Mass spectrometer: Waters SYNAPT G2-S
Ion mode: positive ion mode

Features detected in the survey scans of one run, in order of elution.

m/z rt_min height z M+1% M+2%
170.0813 10.41 5.4e3 - - -
147.0767 10.41 5.0e3 - - -
824.4297 10.41 2.5e3 - - -
250.0927 10.41 2.1e3 - - -
157.0608 10.41 1.8e3 - - -
503.3169 10.49 4.8e3 1 31 -
329.0730 10.49 3.2e3 - - -
825.4416 10.49 2.8e3 - - -
330.0585 10.49 2.7e3 - - -
175.1190 10.49 2.2e3 - - -
506.2805 10.49 1.3e3 - - -
270.0638 10.56 6.5e3 - - -
268.0511 10.56 3.6e3 - - -
836.4002 10.56 3.3e3 - - -
429.2427 10.56 2.4e3 - - -
502.2044 10.56 2.0e3 - - -
482.3062 10.56 2.0e3 - - -
276.1173 10.56 1.6e3 - - -
684.2004 10.64 7.5e3 1 60 56
526.0369 10.64 4.7e3 - - -
252.0533 10.64 3.7e3 - - -
612.1795 10.64 1.5e3 - - -
458.4696 10.64 1.1e3 - - -
123.0556 10.70 5.6e3 - - -
687.1995 10.70 4.4e3 - - -
208.1693 10.70 3.6e3 - - -
687.3627 10.70 3.5e3 - - -
687.3752 10.70 1.8e3 - - -
519.3110 10.70 1.5e3 - - -
116.0707 10.78 6.9e3 - - -
611.1838 10.78 1.7e3 - - -
281.0503 10.78 1.7e3 - - -
341.0167 10.78 1.3e3 - - -
102.0554 10.84 7.4e3 - - -
310.1755 10.84 5.9e3 - - -
258.1335 10.84 5.9e3 - - -
240.2320 10.84 5.4e3 - - -
230.1382 10.84 2.0e3 - - -
286.1392 10.84 2.0e3 - - -
368.1447 10.84 1.6e3 - - -
835.2349 10.91 3.1e3 - - -
305.0837 10.99 4.8e3 - - -
355.0685 10.99 2.9e3 - - -
698.7650 11.13 6.1e3 - - -
593.8070 11.13 3.8e3 - - -
300.9416 11.13 3.6e3 - - -
178.0589 11.13 3.3e3 - - -
756.3693 11.13 2.6e3 - - -
774.3442 11.13 2.0e3 - - -
732.8445 11.19 7.1e3 - - -
798.8163 11.19 6.6e3 - - -
822.7786 11.19 6.3e3 - - -
814.8475 11.19 5.5e3 - - -
282.1529 11.19 5.2e3 - - -
833.8964 11.19 3.8e3 - - -
775.3457 11.19 2.3e3 - - -
331.1102 11.28 6.3e3 - - -
226.9041 11.28 6.2e3 - - -
780.7659 11.28 3.2e3 - - -
572.8052 11.28 3.2e3 - - -
833.3725 11.28 2.5e3 - - -
524.1760 11.34 6.9e3 - - -
340.1594 11.34 4.1e3 - - -
804.7266 11.34 3.3e3 - - -
829.3624 11.34 2.6e3 - - -
749.3672 11.48 3.5e3 - - -
836.4023 11.54 2.8e3 - - -
207.0506 11.54 2.8e3 - - -
300.2025 11.54 2.0e3 - - -
835.4149 11.54 1.7e3 - - -
323.1335 11.63 6.2e3 - - -
177.1231 11.63 5.7e3 - - -
301.1511 11.63 5.6e3 - - -
143.0315 11.63 5.4e3 - - -
264.0600 11.63 3.8e3 - - -
260.0750 11.63 3.1e3 - - -
208.1693 11.63 2.8e3 - - -
803.4005 11.63 2.0e3 - - -
787.3629 11.63 1.8e3 - - -
737.3692 11.63 1.4e3 - - -
168.0656 11.69 6.0e3 - - -
156.0768 11.69 2.8e3 - - -
330.0722 11.69 2.1e3 - - -
264.0899 11.69 2.0e3 - - -
807.3764 11.69 1.5e3 - - -
246.1555 11.77 4.8e3 - - -
761.2179 11.77 3.4e3 - - -
830.4066 11.77 2.6e3 - - -
147.1128 11.77 2.6e3 - - -
258.1099 11.77 2.4e3 - - -
273.1074 11.83 7.3e3 - - -
225.0865 11.83 5.8e3 - - -
208.0602 11.83 5.8e3 - - -
247.0936 11.83 5.4e3 - - -
291.1177 11.83 5.0e3 - - -
274.0916 11.83 4.7e3 - - -
216.0866 11.83 3.8e3 - - -
276.1436 11.83 3.8e3 - - -
102.0554 11.83 2.9e3 - - -
262.1282 11.90 5.2e3 - - -
158.9511 11.98 7.3e3 - - -
792.3823 11.98 3.0e3 - - -
836.2336 11.98 1.9e3 - - -
740.3557 12.04 6.3e3 - - -
404.2159 12.04 2.5e3 - - -
365.2020 12.04 2.3e3 - - -
849.4357 12.04 2.0e3 - - -
611.1817 12.04 1.8e3 - - -
833.2369 12.13 6.3e3 - - -
760.2175 12.13 4.7e3 - - -
240.2318 12.13 4.1e3 - - -
781.3707 12.13 3.7e3 - - -
845.4167 12.13 2.7e3 - - -
841.4105 12.13 2.3e3 - - -
268.2629 12.13 1.9e3 - - -
147.1131 12.19 6.0e3 - - -
675.7724 12.19 4.4e3 2 97 -
834.9124 12.19 2.9e3 3 87 -
806.3904 12.19 2.8e3 - - -
790.3823 12.19 2.6e3 - - -
847.4254 12.19 2.5e3 - - -
102.0916 12.19 2.0e3 - - -
281.0495 12.19 1.4e3 - - -
584.1561 12.27 7.0e3 - - -
832.2361 12.27 6.8e3 - - -
116.0708 12.27 5.9e3 - - -
333.0848 12.27 4.8e3 - - -
144.1021 12.27 3.0e3 - - -
805.3824 12.27 2.8e3 - - -
272.1707 12.33 5.2e3 - - -
129.1026 12.33 4.1e3 - - -
844.3994 12.33 3.0e3 - - -
230.0955 12.40 5.7e3 - - -
397.2539 12.40 4.5e3 - - -
186.1059 12.40 4.2e3 - - -
827.8058 12.40 1.9e3 - - -
479.2440 12.48 6.6e3 - - -
565.1368 12.54 6.5e3 - - -
112.1124 12.63 7.2e3 - - -
834.2341 12.63 4.9e3 - - -
102.0552 12.63 4.9e3 - - -
685.1949 12.63 4.1e3 - - -
838.4010 12.63 4.0e3 - - -
814.1627 12.69 3.1e3 - - -
806.4109 12.69 2.1e3 - - -
848.4308 12.77 6.7e3 - - -
849.6222 12.77 6.0e3 - - -
848.3810 12.77 4.4e3 - - -
828.4089 12.77 3.9e3 1 71 -
848.4468 12.77 3.9e3 - - -
838.2368 12.77 3.6e3 - - -
827.1885 12.77 3.4e3 - - -
844.4377 12.77 3.3e3 - - -
800.7574 12.77 3.1e3 - - -
845.8679 12.77 2.5e3 - - -
828.7547 12.77 2.3e3 - - -
797.3899 12.77 1.9e3 - - -
849.7561 12.83 5.0e3 - - -
431.2344 12.83 4.8e3 - - -
834.2267 12.83 3.9e3 - - -
826.8263 12.83 2.9e3 - - -
833.4115 12.83 2.4e3 - - -
842.3566 12.83 2.1e3 - - -
771.2608 12.90 3.6e3 - - -
787.2282 12.98 4.3e3 - - -
298.0957 13.04 6.9e3 - - -
810.1232 13.04 4.4e3 - - -
810.2433 13.04 2.6e3 - - -
825.0663 13.04 2.3e3 - - -
849.4146 13.04 2.1e3 - - -
259.1283 13.12 6.8e3 - - -
263.1595 13.12 6.4e3 - - -
277.1387 13.12 5.0e3 - - -
841.9659 13.12 2.8e3 - - -
824.5256 13.12 2.5e3 - - -
807.5462 13.12 2.3e3 - - -
812.7399 13.19 5.5e3 - - -
834.4369 13.27 3.0e3 - - -
833.2216 13.33 3.0e3 - - -
827.8420 13.33 2.6e3 - - -
848.2337 13.33 2.4e3 - - -
809.9407 13.33 2.2e3 - - -
821.4200 13.39 2.8e3 - - -
128.0706 13.39 2.8e3 - - -
846.0569 13.48 3.1e3 - - -
846.4537 13.62 5.1e3 - - -
844.4909 13.62 4.5e3 2 86 -
756.1346 13.62 4.3e3 - - -
829.1460 13.62 4.1e3 - - -
813.3960 13.62 3.9e3 - - -
773.3702 13.62 3.4e3 - - -
848.4020 13.68 6.8e3 - - -
848.9460 13.68 6.4e3 - - -
848.7959 13.68 6.3e3 - - -
846.8927 13.68 4.9e3 2 140 -
802.3379 13.68 4.8e3 - - -
809.2423 13.68 4.7e3 - - -
844.2526 13.68 4.5e3 - - -
791.7452 13.68 4.0e3 - - -
803.0417 13.68 4.0e3 - - -
